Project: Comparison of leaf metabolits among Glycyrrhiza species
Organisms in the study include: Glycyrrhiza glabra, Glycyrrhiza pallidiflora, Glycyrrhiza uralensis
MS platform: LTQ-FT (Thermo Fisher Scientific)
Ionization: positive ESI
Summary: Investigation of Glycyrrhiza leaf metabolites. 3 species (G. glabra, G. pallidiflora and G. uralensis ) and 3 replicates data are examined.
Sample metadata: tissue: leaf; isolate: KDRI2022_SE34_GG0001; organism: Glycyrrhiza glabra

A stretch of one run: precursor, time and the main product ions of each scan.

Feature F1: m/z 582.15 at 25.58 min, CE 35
mz = 426.20 | relInt = 4; mz = 443.15 | relInt = 8; mz = 444.14 | relInt = 20; mz = 461.10 | relInt = 2; mz = 462.09 | relInt = 7; mz = 474.18 | relInt = 6; mz = 486.21 | relInt = 5; mz = 497.27 | relInt = 2; mz = 498.14 | relInt = 10; mz = 515.25 | relInt = 4; mz = 516.16 | relInt = 19; mz = 527.32 | relInt = 4; mz = 528.14 | relInt = 26; mz = 545.21 | relInt = 8; mz = 546.12 | relInt = 42; mz = 563.29 | relInt = 19; mz = 564.14 | relInt = 100

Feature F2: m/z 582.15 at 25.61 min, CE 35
mz = 425.16 | relInt = 3; mz = 426.18 | relInt = 6; mz = 443.12 | relInt = 17; mz = 444.15 | relInt = 32; mz = 461.15 | relInt = 4; mz = 462.20 | relInt = 7; mz = 473.11 | relInt = 3; mz = 474.15 | relInt = 6; mz = 486.13 | relInt = 3; mz = 492.12 | relInt = 3; mz = 497.29 | relInt = 5; mz = 498.25 | relInt = 10; mz = 515.12 | relInt = 8; mz = 516.15 | relInt = 21; mz = 527.14 | relInt = 11; mz = 528.14 | relInt = 37; mz = 545.14 | relInt = 20; mz = 546.11 | relInt = 54; mz = 563.16 | relInt = 39; mz = 564.12 | relInt = 100

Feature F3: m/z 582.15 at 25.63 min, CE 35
mz = 426.23 | relInt = 6; mz = 443.23 | relInt = 10; mz = 444.13 | relInt = 36; mz = 462.08 | relInt = 6; mz = 474.16 | relInt = 4; mz = 486.23 | relInt = 2; mz = 492.17 | relInt = 4; mz = 498.08 | relInt = 13; mz = 515.38 | relInt = 2; mz = 516.14 | relInt = 20; mz = 528.17 | relInt = 43; mz = 546.05 | relInt = 64; mz = 564.07 | relInt = 100

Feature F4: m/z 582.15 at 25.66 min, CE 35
mz = 425.18 | relInt = 3; mz = 426.21 | relInt = 7; mz = 443.15 | relInt = 15; mz = 444.14 | relInt = 42; mz = 461.19 | relInt = 3; mz = 462.11 | relInt = 6; mz = 474.23 | relInt = 4; mz = 492.13 | relInt = 4; mz = 497.20 | relInt = 2; mz = 498.15 | relInt = 14; mz = 515.22 | relInt = 4; mz = 516.18 | relInt = 21; mz = 527.18 | relInt = 7; mz = 528.22 | relInt = 48; mz = 545.34 | relInt = 15; mz = 546.22 | relInt = 66; mz = 563.17 | relInt = 15; mz = 564.12 | relInt = 100

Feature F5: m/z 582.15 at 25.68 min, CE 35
mz = 425.30 | relInt = 3; mz = 426.17 | relInt = 7; mz = 443.12 | relInt = 17; mz = 444.13 | relInt = 46; mz = 461.11 | relInt = 2; mz = 462.17 | relInt = 7; mz = 474.21 | relInt = 4; mz = 492.23 | relInt = 4; mz = 497.19 | relInt = 3; mz = 498.20 | relInt = 16; mz = 515.14 | relInt = 4; mz = 516.17 | relInt = 22; mz = 527.28 | relInt = 10; mz = 528.15 | relInt = 51; mz = 545.30 | relInt = 17; mz = 546.21 | relInt = 73; mz = 563.29 | relInt = 23; mz = 564.16 | relInt = 100

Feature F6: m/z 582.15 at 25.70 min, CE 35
mz = 425.13 | relInt = 4; mz = 426.14 | relInt = 7; mz = 443.12 | relInt = 29; mz = 444.14 | relInt = 47; mz = 461.17 | relInt = 3; mz = 462.09 | relInt = 5; mz = 474.19 | relInt = 3; mz = 491.15 | relInt = 2; mz = 492.17 | relInt = 5; mz = 497.29 | relInt = 6; mz = 498.19 | relInt = 13; mz = 515.12 | relInt = 7; mz = 516.13 | relInt = 20; mz = 527.13 | relInt = 18; mz = 528.13 | relInt = 51; mz = 545.15 | relInt = 28; mz = 546.10 | relInt = 74; mz = 563.12 | relInt = 40; mz = 564.10 | relInt = 100

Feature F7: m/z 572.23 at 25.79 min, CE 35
mz = 231.13 | relInt = 100; mz = 255.17 | relInt = 4; mz = 273.14 | relInt = 5; mz = 297.15 | relInt = 12; mz = 321.14 | relInt = 7; mz = 325.01 | relInt = 2; mz = 339.16 | relInt = 4; mz = 357.10 | relInt = 9; mz = 375.01 | relInt = 7; mz = 392.31 | relInt = 4; mz = 393.16 | relInt = 30; mz = 394.38 | relInt = 3; mz = 542.53 | relInt = 8; mz = 554.48 | relInt = 4; mz = 555.28 | relInt = 2; mz = 562.54 | relInt = 3

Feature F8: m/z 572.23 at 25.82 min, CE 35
mz = 231.16 | relInt = 100; mz = 255.05 | relInt = 3; mz = 273.25 | relInt = 4; mz = 297.19 | relInt = 13; mz = 321.15 | relInt = 7; mz = 339.16 | relInt = 6; mz = 357.16 | relInt = 9; mz = 375.06 | relInt = 5; mz = 393.00 | relInt = 40; mz = 394.32 | relInt = 2; mz = 542.63 | relInt = 3; mz = 554.92 | relInt = 4

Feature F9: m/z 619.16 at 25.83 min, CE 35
mz = 457.15 | relInt = 100

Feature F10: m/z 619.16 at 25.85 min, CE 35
mz = 457.13 | relInt = 100

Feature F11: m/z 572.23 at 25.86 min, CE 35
mz = 231.13 | relInt = 100; mz = 255.19 | relInt = 3; mz = 273.16 | relInt = 3; mz = 279.13 | relInt = 2; mz = 297.19 | relInt = 11; mz = 321.24 | relInt = 5; mz = 324.96 | relInt = 2; mz = 339.01 | relInt = 4; mz = 357.07 | relInt = 7; mz = 375.10 | relInt = 5; mz = 392.47 | relInt = 8; mz = 393.23 | relInt = 34; mz = 542.01 | relInt = 4; mz = 542.68 | relInt = 6; mz = 555.12 | relInt = 2

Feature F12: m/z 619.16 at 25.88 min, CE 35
mz = 457.17 | relInt = 100
